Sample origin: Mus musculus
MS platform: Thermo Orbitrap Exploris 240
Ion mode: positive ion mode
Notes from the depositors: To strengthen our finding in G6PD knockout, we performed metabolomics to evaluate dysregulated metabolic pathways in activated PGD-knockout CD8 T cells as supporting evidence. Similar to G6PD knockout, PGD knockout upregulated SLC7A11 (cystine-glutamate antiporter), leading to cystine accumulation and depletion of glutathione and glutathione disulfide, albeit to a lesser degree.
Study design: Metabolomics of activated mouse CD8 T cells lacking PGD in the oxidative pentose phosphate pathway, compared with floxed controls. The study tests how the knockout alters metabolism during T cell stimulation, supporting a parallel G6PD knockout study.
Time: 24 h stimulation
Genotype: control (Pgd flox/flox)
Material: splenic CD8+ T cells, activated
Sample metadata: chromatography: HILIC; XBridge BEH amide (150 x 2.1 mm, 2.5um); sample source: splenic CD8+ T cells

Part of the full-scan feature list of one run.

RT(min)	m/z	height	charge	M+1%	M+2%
13.18	186.160	4.3e4	-	-	-
13.18	481.118	4.2e4	-	-	-
13.18	147.087	4.2e4	-	-	-
13.18	483.087	3.9e4	-	-	-
13.20	336.034	2.4e5	1	10	39
13.20	442.147	2.1e5	1	19	-
13.20	148.073	1.8e5	-	-	-
13.20	565.138	6.4e4	-	-	-
13.20	147.069	6.3e4	-	-	-
13.20	264.996	6.1e4	-	-	-
13.20	357.031	5.4e4	-	-	-
13.20	482.102	4.6e4	-	-	-
13.20	464.129	3.9e4	-	-	-
13.20	468.087	3.8e4	-	-	-
13.23	155.043	3.4e5	-	-	-
13.23	295.007	2.3e5	-	-	-
13.23	177.024	1.0e5	-	-	-
13.23	162.076	1.0e5	-	-	-
13.23	188.996	8.3e4	-	-	-
13.23	469.071	7.3e4	-	-	-
13.23	324.078	6.6e4	-	-	-
13.23	204.111	5.9e4	-	-	-
13.23	358.015	5.6e4	-	-	-
13.23	273.108	5.2e4	-	-	-
13.23	346.060	3.9e4	-	-	-
13.25	230.991	5.0e5	1	6	37
13.25	245.113	4.4e5	-	-	-
13.25	261.131	2.7e5	-	-	-
13.25	187.001	2.6e5	-	-	-
13.25	322.018	2.1e5	1	9	37
13.25	148.043	1.2e5	-	-	-
13.25	380.990	1.0e5	-	-	-
13.25	344.984	1.0e5	-	-	-
13.25	178.008	1.0e5	-	-	-
13.25	297.002	8.0e4	-	-	-
13.25	206.991	8.0e4	-	-	-
13.25	456.039	7.7e4	-	-	-
13.25	428.044	7.2e4	-	-	-
13.25	302.134	6.2e4	-	-	-
13.25	298.052	6.1e4	-	-	-
13.25	455.055	4.8e4	-	-	-
13.25	254.980	4.8e4	-	-	-
13.25	344.000	4.6e4	-	-	-
13.25	299.135	4.5e4	-	-	-
13.25	382.985	4.3e4	-	-	-
13.25	346.979	4.3e4	-	-	-
13.25	458.035	3.9e4	-	-	-
13.25	314.146	3.7e4	-	-	-
13.27	323.002	6.7e5	1	8	37
13.27	345.084	3.6e5	-	-	-
13.27	249.002	2.7e5	-	-	-
13.27	190.118	1.4e5	-	-	-
13.27	625.115	1.3e5	1	37	46
13.27	253.978	1.1e5	-	-	-
13.27	250.997	9.4e4	-	-	-
13.27	630.070	8.5e4	-	-	-
13.27	326.995	4.6e4	-	-	-
13.27	261.101	3.8e4	-	-	-
13.29	610.095	4.3e5	1	32	17
13.29	323.102	3.4e5	1	10	-
13.29	741.126	9.4e4	-	-	-
13.29	134.047	7.0e4	-	-	-
13.29	355.092	6.9e4	-	-	-
13.29	195.127	6.4e4	-	-	-
13.29	217.154	4.2e4	-	-	-
13.32	156.102	2.0e5	-	-	-
13.32	135.048	1.8e5	-	-	-
13.32	156.027	1.8e5	-	-	-
13.32	261.144	9.6e4	-	-	-
13.32	346.020	9.5e4	-	-	-
13.32	234.097	4.0e4	-	-	-
13.32	204.088	3.7e4	-	-	-
13.34	293.098	7.4e5	-	-	-
13.34	287.932	2.9e5	-	-	-
13.34	304.958	1.5e5	-	-	-
13.34	137.983	1.5e5	-	-	-
13.34	348.070	1.4e5	1	25	-
13.34	289.927	1.2e5	-	-	-
13.34	420.969	1.2e5	-	-	-
13.34	306.954	7.3e4	-	-	-
13.34	328.958	6.9e4	-	-	-
13.34	876.882	6.5e4	2	74	-
13.34	267.082	6.2e4	-	-	-
13.34	422.965	4.9e4	-	-	-
13.36	318.077	3.2e5	-	-	-
13.36	198.053	2.6e5	-	-	-
13.36	191.066	7.7e4	-	-	-
13.36	362.946	6.5e4	-	-	-
13.36	191.164	4.3e4	-	-	-
13.36	120.957	4.3e4	-	-	-
13.36	205.082	4.2e4	-	-	-
13.36	422.050	4.1e4	-	-	-
13.36	239.088	3.7e4	-	-	-
13.38	241.155	5.5e5	1	14	-
13.38	360.124	4.3e5	1	7	-
13.38	173.021	2.6e5	-	-	-
13.38	160.133	1.6e5	-	-	-
13.38	125.000	1.5e5	-	-	-
13.38	342.113	1.5e5	-	-	-
13.38	212.149	1.5e5	-	-	-
13.38	262.103	1.2e5	-	-	-
13.38	171.005	1.2e5	-	-	-
13.38	184.073	1.2e5	-	-	-
13.38	238.045	9.9e4	-	-	-
13.38	224.131	9.6e4	-	-	-
13.38	196.154	7.6e4	-	-	-
13.38	440.061	6.2e4	-	-	-
13.38	166.086	6.1e4	-	-	-
13.38	251.185	6.0e4	-	-	-
13.38	284.107	5.2e4	-	-	-
13.38	142.939	5.1e4	-	-	-
13.38	130.159	4.8e4	-	-	-
13.38	124.999	4.7e4	-	-	-
13.38	414.065	4.0e4	-	-	-
13.38	164.007	3.9e4	-	-	-
13.38	210.899	3.9e4	-	-	-
13.38	442.951	3.8e4	-	-	-
13.40	362.084	7.5e5	1	5	-
13.40	307.973	4.4e5	1	10	37
13.40	259.109	3.4e5	-	-	-
13.40	227.659	2.2e5	-	-	-
13.40	361.088	1.9e5	-	-	-
13.40	316.163	1.8e5	-	-	-
13.40	386.120	1.2e5	-	-	-
13.40	515.213	1.1e5	-	-	-
13.40	404.130	1.0e5	-	-	-
13.40	257.179	1.0e5	-	-	-
13.40	196.918	9.6e4	-	-	-
13.40	231.097	8.5e4	-	-	-
13.40	158.012	8.5e4	-	-	-
13.40	171.088	7.5e4	-	-	-
13.40	378.059	7.0e4	-	-	-
13.40	194.117	4.9e4	-	-	-
13.40	237.944	4.7e4	-	-	-
13.40	250.941	4.6e4	-	-	-
13.40	482.108	4.6e4	-	-	-
13.40	185.165	4.1e4	-	-	-
13.40	182.084	4.0e4	-	-	-
13.40	251.990	3.7e4	-	-	-
13.42	212.043	4.7e5	-	-	-
13.42	186.008	9.4e4	-	-	-
13.42	360.150	8.3e4	-	-	-
13.42	271.968	7.4e4	-	-	-
13.42	162.008	6.2e4	-	-	-
13.42	473.120	5.9e4	-	-	-
13.42	184.045	5.6e4	-	-	-
13.42	252.144	5.3e4	-	-	-
13.42	142.035	5.1e4	-	-	-
13.42	296.066	4.7e4	-	-	-
13.42	238.147	4.4e4	-	-	-
13.42	192.138	4.2e4	-	-	-
13.42	252.939	4.2e4	-	-	-
13.42	124.024	4.1e4	-	-	-
13.42	256.939	3.9e4	-	-	-
13.42	212.897	3.8e4	-	-	-
13.45	586.095	4.4e5	1	29	13
13.45	286.151	4.4e5	1	10	-
13.45	121.966	3.4e5	-	-	-
13.45	405.009	3.3e5	1	26	12
13.45	276.119	2.7e5	1	11	-
13.45	375.199	2.3e5	-	-	-
13.45	315.059	1.9e5	-	-	-
13.45	189.123	1.5e5	-	-	-
13.45	589.044	1.4e5	1	40	-
13.45	391.066	1.4e5	-	-	-
13.45	123.964	1.2e5	-	-	-
13.45	219.104	8.8e4	-	-	-
13.45	700.100	8.3e4	-	-	-
13.45	353.027	7.9e4	-	-	-
13.45	316.062	7.5e4	-	-	-
13.45	591.051	5.4e4	-	-	-
13.45	264.979	5.3e4	-	-	-
13.45	285.119	5.1e4	-	-	-
13.45	422.036	4.4e4	-	-	-
13.45	164.091	4.4e4	-	-	-
13.45	300.130	4.3e4	-	-	-
13.45	431.072	4.3e4	-	-	-
13.45	429.012	4.1e4	-	-	-
13.45	337.041	3.9e4	-	-	-
13.45	235.092	3.8e4	-	-	-
13.47	157.084	7.8e5	1	5	-
13.47	356.076	2.8e5	1	11	-
13.47	144.065	1.7e5	-	-	-
13.47	198.085	8.0e4	-	-	-
13.47	365.105	7.0e4	-	-	-
13.47	177.024	4.2e4	-	-	-
13.50	170.092	4.9e5	1	7	-
13.50	178.008	1.7e5	-	-	-
13.50	349.054	4.2e4	-	-	-
13.50	304.124	4.1e4	-	-	-
13.53	631.149	1.3e5	1	29	-
13.55	428.036	6.7e5	1	21	8
13.55	340.081	4.1e5	1	9	-
13.55	686.098	2.6e5	1	32	-
13.55	223.045	1.6e5	-	-	-
13.55	276.066	1.2e5	-	-	-
13.55	405.209	1.1e5	-	-	-
13.55	416.225	7.3e4	-	-	-
13.55	362.063	6.7e4	-	-	-
13.55	256.142	5.9e4	-	-	-
13.55	286.113	4.8e4	-	-	-
13.55	708.080	4.6e4	-	-	-
13.55	484.116	4.1e4	-	-	-
13.55	359.124	3.7e4	-	-	-
13.58	122.081	2.4e5	-	-	-
13.58	263.013	2.1e5	-	-	-
13.58	335.074	1.7e5	-	-	-
13.58	241.129	1.3e5	-	-	-
13.58	249.071	7.7e4	-	-	-
13.58	450.018	6.1e4	-	-	-
13.58	168.989	5.6e4	-	-	-
13.58	277.103	5.0e4	1	30	-
13.58	174.160	4.8e4	-	-	-
13.58	281.048	4.5e4	-	-	-
13.61	322.070	7.1e5	1	9	3
13.61	233.915	4.3e5	-	-	-
13.61	276.192	3.5e5	-	-	-
13.61	361.079	1.3e5	-	-	-
13.61	156.076	6.9e4	-	-	-
13.61	258.144	4.7e4	-	-	-
13.61	401.214	4.5e4	-	-	-
13.63	361.183	6.4e5	1	13	3
13.63	203.053	5.4e5	-	-	-
13.63	235.913	3.8e5	-	-	-
13.63	282.057	6.7e4	-	-	-
13.63	283.019	6.6e4	-	-	-
13.63	489.114	3.7e4	-	-	-
13.66	187.000	3.3e5	-	-	-
13.66	447.067	3.1e5	1	19	17
13.66	339.097	1.3e5	-	-	-
13.66	215.016	9.8e4	-	-	-
13.66	198.096	7.3e4	-	-	-
13.66	145.049	7.0e4	-	-	-
13.66	405.009	6.4e4	-	-	-
13.66	324.059	6.1e4	-	-	-
13.66	424.102	4.0e4	-	-	-
13.68	218.125	7.0e5	1	4	-
13.68	243.026	4.2e5	-	-	-
13.68	293.098	3.1e5	1	10	-
13.68	273.037	2.0e5	1	12	-
13.68	309.129	1.6e5	-	-	-
13.68	280.964	1.2e5	-	-	-
13.68	422.036	9.4e4	1	30	-
13.68	291.118	8.2e4	-	-	-
13.68	192.032	6.2e4	-	-	-
13.68	308.091	5.9e4	-	-	-
13.68	287.941	5.3e4	-	-	-
13.68	200.068	4.4e4	-	-	-
13.68	336.894	4.1e4	-	-	-
13.70	327.596	3.4e5	2	22	-
13.70	196.961	8.9e4	-	-	-
13.70	351.158	7.3e4	-	-	-
13.70	654.186	6.3e4	-	-	-
13.70	207.998	6.2e4	-	-	-
13.70	284.080	4.4e4	-	-	-
13.70	294.938	4.0e4	-	-	-
13.70	289.980	3.8e4	-	-	-
13.73	605.980	7.7e5	1	26	12
13.73	580.992	4.0e5	1	14	44
13.73	744.083	3.3e5	1	33	-
13.73	140.002	3.1e5	-	-	-
13.73	529.985	2.9e5	1	23	9
13.73	529.972	2.2e5	1	34	-
13.73	307.083	1.8e5	-	-	-
13.73	200.023	1.8e5	-	-	-
13.73	678.969	1.6e5	1	20	46
13.73	627.949	1.5e5	1	33	-
13.73	488.009	1.4e5	-	-	-
13.73	487.007	1.2e5	-	-	-
13.73	546.999	9.8e4	1	28	-
13.73	245.033	8.0e4	-	-	-
13.73	181.028	7.8e4	-	-	-
13.73	259.021	7.4e4	-	-	-
13.73	404.025	7.2e4	-	-	-
13.73	303.047	7.2e4	-	-	-
13.73	136.061	6.5e4	-	-	-
13.73	490.007	5.7e4	-	-	-
13.73	553.061	5.2e4	-	-	-
13.73	693.012	5.1e4	-	-	-
13.73	725.925	5.1e4	-	-	-
13.73	338.076	4.9e4	-	-	-
13.73	158.996	4.5e4	-	-	-
13.73	142.035	4.0e4	-	-	-
13.73	441.111	4.0e4	-	-	-
13.75	261.037	4.1e5	1	9	19
13.75	767.056	3.9e5	1	23	40
13.75	225.016	2.2e5	-	-	-
13.75	674.073	1.9e5	1	34	46
13.75	703.957	1.8e5	1	25	-
13.75	673.070	1.5e5	-	-	-
13.75	525.030	1.4e5	-	-	-
13.75	212.149	1.4e5	-	-	-
13.75	865.033	1.1e5	-	-	-
13.75	158.012	1.1e5	-	-	-
13.75	589.994	9.0e4	-	-	-
13.75	127.039	8.7e4	-	-	-
13.75	237.979	7.7e4	-	-	-
13.75	801.934	6.8e4	-	-	-
13.75	589.009	6.5e4	-	-	-
13.75	227.660	5.7e4	-	-	-
13.75	227.023	5.7e4	-	-	-
13.75	867.028	5.3e4	-	-	-
13.75	570.999	5.2e4	-	-	-
13.75	165.051	5.0e4	-	-	-
13.75	222.001	4.9e4	-	-	-
13.75	189.057	4.0e4	-	-	-
13.75	772.051	3.8e4	-	-	-
13.75	275.934	3.7e4	-	-	-
13.77	341.003	5.6e5	1	8	26
13.77	322.993	5.6e5	1	8	26
13.77	290.082	4.4e5	-	-	-
13.77	599.979	2.5e5	1	31	-
13.77	234.087	2.2e5	-	-	-
13.77	278.063	1.7e5	-	-	-
13.77	444.032	1.6e5	1	27	-
13.77	228.111	1.5e5	-	-	-
13.77	582.953	1.1e5	1	32	-
13.77	468.122	9.9e4	-	-	-
13.77	196.073	8.9e4	-	-	-
13.77	290.123	6.7e4	-	-	-
13.77	171.055	6.3e4	-	-	-
13.77	192.039	5.6e4	-	-	-
13.77	242.034	5.3e4	-	-	-
13.77	506.945	5.1e4	1	47	-
13.77	207.005	4.6e4	-	-	-
13.77	311.136	4.1e4	-	-	-
13.77	362.985	4.1e4	-	-	-
13.77	154.977	4.0e4	-	-	-
13.79	152.128	6.2e5	-	-	-
13.79	202.078	5.8e5	-	-	-
13.79	248.035	3.7e5	-	-	-
13.79	272.071	2.5e5	-	-	-
13.79	186.052	2.3e5	-	-	-
13.79	170.053	1.7e5	-	-	-
13.79	360.150	1.6e5	-	-	-
13.79	506.958	1.3e5	1	32	16
13.79	291.130	1.3e5	-	-	-
13.79	523.972	1.0e5	1	36	-
13.79	337.142	9.5e4	-	-	-
13.79	581.969	7.0e4	-	-	-
13.79	227.658	5.6e4	-	-	-
13.79	123.055	5.4e4	-	-	-
13.79	170.064	5.0e4	-	-	-
13.79	505.003	3.9e4	-	-	-
13.81	325.092	8.6e4	-	-	-
13.81	256.928	5.1e4	-	-	-
13.81	505.961	3.9e4	-	-	-
13.84	227.114	7.3e5	1	7	-
13.86	523.998	4.2e5	1	28	14
13.86	229.118	2.5e5	-	-	-
13.86	184.073	1.8e5	-	-	-
13.86	195.129	4.8e4	-	-	-
13.86	120.966	4.3e4	-	-	-
13.86	195.118	3.8e4	-	-	-
13.89	132.066	5.4e5	-	-	-
13.92	134.117	3.3e5	-	-	-
13.94	152.128	6.0e5	1	9	-
13.94	240.152	3.8e5	-	-	-
13.94	170.092	5.9e4	-	-	-
13.94	147.022	5.0e4	-	-	-
13.96	132.102	7.0e5	-	-	-
13.96	213.123	1.5e5	-	-	-
13.96	226.122	1.2e5	-	-	-
13.96	425.044	9.6e4	-	-	-
13.96	392.287	8.2e4	-	-	-
13.96	197.127	5.0e4	-	-	-
13.96	327.008	4.9e4	-	-	-
13.96	212.128	4.5e4	-	-	-
13.96	329.005	3.8e4	-	-	-
13.98	366.053	3.2e5	-	-	-
13.98	163.133	2.4e5	-	-	-
13.98	199.180	1.1e5	-	-	-
13.98	199.169	6.4e4	-	-	-
13.98	172.097	5.1e4	-	-	-
13.98	152.071	4.1e4	-	-	-
14.01	185.071	6.3e5	-	-	-
14.01	202.078	6.0e5	-	-	-
14.01	227.659	4.2e5	-	-	-
14.01	304.032	2.1e5	-	-	-
14.01	487.098	2.0e5	-	-	-
14.01	212.149	1.9e5	-	-	-
14.01	310.176	1.6e5	1	20	-
14.01	585.075	1.0e5	-	-	-
14.01	507.073	8.9e4	-	-	-
14.01	339.108	7.5e4	-	-	-
14.01	174.087	6.3e4	-	-	-
14.01	150.128	6.2e4	-	-	-
14.01	283.122	5.7e4	-	-	-
14.01	132.965	5.1e4	-	-	-
14.01	171.138	5.0e4	-	-	-
14.01	691.069	4.9e4	-	-	-
14.01	162.129	4.2e4	-	-	-
14.01	169.122	4.0e4	-	-	-
14.03	125.000	4.1e5	-	-	-
14.03	242.126	3.5e5	-	-	-
14.03	469.153	2.1e5	-	-	-
14.03	451.143	1.8e5	-	-	-
14.03	342.017	1.7e5	-	-	-
14.03	389.121	1.5e5	-	-	-
14.03	353.124	1.2e5	-	-	-
